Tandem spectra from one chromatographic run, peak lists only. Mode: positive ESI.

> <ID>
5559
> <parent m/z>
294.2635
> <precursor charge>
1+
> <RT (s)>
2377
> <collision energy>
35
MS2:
(249.011, 100) (276.001, 5)
END

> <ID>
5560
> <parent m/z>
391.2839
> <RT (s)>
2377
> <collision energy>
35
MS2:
(149.107, 100) (167.104, 19) (260.318, 23) (279.049, 51) (297.783, 5)
(299.004, 18) (310.283, 5) (348.081, 6) (350.090, 5) (372.973, 13)
(374.104, 6)
END

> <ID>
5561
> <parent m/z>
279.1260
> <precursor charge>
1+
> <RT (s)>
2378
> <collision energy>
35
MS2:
(149.142, 8) (193.094, 79) (201.057, 5) (204.938, 14) (207.042, 26)
(209.179, 11) (211.010, 5) (221.036, 49) (235.032, 100) (237.044, 9)
(243.141, 7) (253.007, 29) (261.144, 28) (263.010, 52)
END

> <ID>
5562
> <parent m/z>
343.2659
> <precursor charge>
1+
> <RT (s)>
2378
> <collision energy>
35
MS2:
(297.122, 6) (325.262, 100)
END

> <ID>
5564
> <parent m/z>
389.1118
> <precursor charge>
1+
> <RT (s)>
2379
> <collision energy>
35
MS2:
(149.109, 10) (166.927, 6) (223.202, 5) (296.990, 100) (325.186, 13)
(342.953, 13) (370.297, 10) (371.133, 18)
END

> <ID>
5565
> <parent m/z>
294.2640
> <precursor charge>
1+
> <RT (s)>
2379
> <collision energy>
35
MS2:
(249.117, 100) (276.110, 4)
END

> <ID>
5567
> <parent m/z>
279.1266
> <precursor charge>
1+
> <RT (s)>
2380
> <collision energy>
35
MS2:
(166.942, 4) (193.062, 80) (201.074, 8) (205.006, 11) (207.138, 14)
(209.065, 12) (221.017, 40) (234.932, 100) (237.161, 12) (243.268, 8)
(253.101, 18) (261.224, 17) (263.102, 47)
END

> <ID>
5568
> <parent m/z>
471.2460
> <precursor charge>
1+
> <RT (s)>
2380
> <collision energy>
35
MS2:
(176.986, 8) (217.948, 44) (384.127, 5) (429.991, 100) (446.223, 6)
(447.501, 20) (452.941, 8)
END

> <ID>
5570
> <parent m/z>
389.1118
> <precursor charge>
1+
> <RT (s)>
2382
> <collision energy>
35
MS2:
(149.054, 9) (167.027, 5) (223.108, 5) (296.939, 100) (324.987, 13)
(342.922, 9) (344.142, 4) (370.418, 9) (371.186, 17)
END

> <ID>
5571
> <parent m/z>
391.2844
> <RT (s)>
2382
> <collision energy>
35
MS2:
(149.068, 100) (166.961, 18) (278.924, 35) (296.925, 5) (298.300, 6)
(299.103, 22) (333.310, 5) (346.273, 5) (372.905, 14)
END

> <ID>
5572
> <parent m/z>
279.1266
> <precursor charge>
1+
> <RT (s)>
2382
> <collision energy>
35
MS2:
(149.164, 5) (179.171, 6) (193.097, 83) (201.128, 6) (207.143, 27)
(209.021, 6) (220.957, 45) (225.154, 5) (235.153, 100) (237.045, 12)
(239.121, 6) (243.268, 7) (253.056, 22) (261.171, 29) (263.027, 49)
END

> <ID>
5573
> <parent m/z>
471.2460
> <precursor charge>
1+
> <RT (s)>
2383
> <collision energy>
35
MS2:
(177.035, 9) (195.067, 4) (218.015, 68) (228.960, 4) (384.287, 7)
(425.218, 4) (429.973, 100) (446.773, 7) (447.725, 19) (452.929, 16)
END

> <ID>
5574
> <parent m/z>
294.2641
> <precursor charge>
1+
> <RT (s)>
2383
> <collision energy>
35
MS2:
(249.022, 100) (276.232, 6)
END

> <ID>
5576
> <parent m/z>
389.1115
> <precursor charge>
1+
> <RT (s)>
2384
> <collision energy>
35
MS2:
(149.166, 10) (166.887, 10) (223.181, 4) (296.945, 100) (325.071, 9)
(326.095, 5) (342.946, 12) (371.145, 18) (371.948, 6)
END

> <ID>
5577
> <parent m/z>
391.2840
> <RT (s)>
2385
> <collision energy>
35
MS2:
(149.130, 100) (167.093, 24) (279.031, 43) (299.021, 12) (333.359, 4)
(345.380, 9) (355.280, 5) (370.420, 4) (373.044, 19)
END

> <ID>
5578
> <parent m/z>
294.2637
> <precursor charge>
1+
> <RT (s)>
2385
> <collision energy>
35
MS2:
(249.109, 100) (276.231, 7)
END

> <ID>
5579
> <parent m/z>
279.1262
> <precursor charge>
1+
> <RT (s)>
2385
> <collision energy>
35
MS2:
(149.132, 5) (167.065, 6) (193.037, 60) (201.090, 6) (204.900, 17)
(207.134, 19) (209.084, 8) (210.905, 5) (220.963, 44) (225.079, 5)
(235.033, 100) (236.974, 7) (243.211, 8) (253.057, 16) (261.183, 24)
(263.052, 44)
END

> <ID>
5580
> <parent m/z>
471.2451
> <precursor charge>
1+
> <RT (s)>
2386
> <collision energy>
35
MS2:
(177.072, 8) (217.932, 35) (384.194, 6) (424.975, 6) (430.039, 100)
(447.346, 22) (448.148, 7) (453.058, 10)
END

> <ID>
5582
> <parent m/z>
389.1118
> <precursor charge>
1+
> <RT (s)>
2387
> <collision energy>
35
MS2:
(149.120, 7) (167.067, 8) (296.922, 100) (325.104, 11) (343.131, 7)
(370.973, 31)
END

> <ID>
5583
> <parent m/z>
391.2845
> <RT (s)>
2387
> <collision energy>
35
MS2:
(149.100, 100) (167.022, 33) (260.159, 4) (260.805, 15) (279.003, 47)
(296.945, 7) (297.998, 4) (298.967, 23) (355.247, 13) (372.751, 5)
END

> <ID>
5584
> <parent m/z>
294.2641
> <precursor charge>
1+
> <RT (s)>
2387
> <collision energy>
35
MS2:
(249.112, 100) (276.162, 9)
END

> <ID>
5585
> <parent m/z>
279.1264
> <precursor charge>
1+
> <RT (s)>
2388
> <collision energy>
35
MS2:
(149.118, 7) (167.027, 5) (179.096, 5) (193.096, 84) (201.103, 7)
(203.228, 4) (205.060, 17) (207.044, 23) (209.096, 9) (211.086, 5)
(220.967, 48) (235.080, 100) (237.126, 9) (252.966, 27) (261.322, 26)
(263.007, 60)
END

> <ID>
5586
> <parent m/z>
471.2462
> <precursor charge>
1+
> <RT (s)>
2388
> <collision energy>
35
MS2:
(176.876, 8) (194.996, 4) (217.958, 55) (384.098, 7) (415.312, 5)
(425.048, 7) (429.351, 4) (430.009, 100) (446.418, 7) (447.175, 7)
(447.852, 13) (452.950, 11)
END

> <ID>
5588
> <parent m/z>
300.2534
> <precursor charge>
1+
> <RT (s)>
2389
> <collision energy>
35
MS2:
(237.197, 7) (255.074, 100) (256.163, 14) (258.056, 4) (258.997, 5)
(259.820, 6) (281.094, 26) (282.175, 7) (283.141, 59) (284.198, 11)
END

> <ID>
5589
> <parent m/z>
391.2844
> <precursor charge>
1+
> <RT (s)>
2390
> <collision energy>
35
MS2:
(149.078, 100) (167.006, 30) (259.882, 5) (279.156, 36) (296.977, 4)
(298.107, 6) (299.144, 17) (325.292, 5) (328.050, 7) (346.190, 4)
(350.044, 6) (373.100, 16)
END

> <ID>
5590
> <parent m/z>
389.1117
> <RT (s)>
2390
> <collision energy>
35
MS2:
(137.046, 4) (149.077, 14) (166.951, 6) (296.997, 100) (324.995, 17)
(326.094, 8) (343.001, 16) (371.024, 23)
END

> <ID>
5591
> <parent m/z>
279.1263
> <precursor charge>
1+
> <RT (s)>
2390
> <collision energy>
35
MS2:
(148.994, 9) (167.110, 7) (193.024, 76) (201.084, 10) (204.933, 19)
(207.161, 18) (209.068, 15) (220.990, 41) (235.012, 100) (237.127, 8)
(239.140, 5) (243.299, 6) (253.005, 20) (261.211, 22) (263.142, 44)
END

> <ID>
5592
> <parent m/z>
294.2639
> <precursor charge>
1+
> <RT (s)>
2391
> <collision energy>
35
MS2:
(249.211, 100) (276.185, 11) (277.212, 4)
END

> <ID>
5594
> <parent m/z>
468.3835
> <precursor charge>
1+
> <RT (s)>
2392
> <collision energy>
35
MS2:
(219.215, 100) (249.940, 6) (449.045, 5)
END

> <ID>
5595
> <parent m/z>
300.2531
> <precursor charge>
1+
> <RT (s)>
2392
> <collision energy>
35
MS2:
(237.171, 5) (255.166, 100) (258.828, 6) (282.321, 8) (283.080, 7)
(284.064, 7)
END

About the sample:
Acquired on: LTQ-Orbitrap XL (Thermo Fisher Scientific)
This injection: a blank or control run
Title: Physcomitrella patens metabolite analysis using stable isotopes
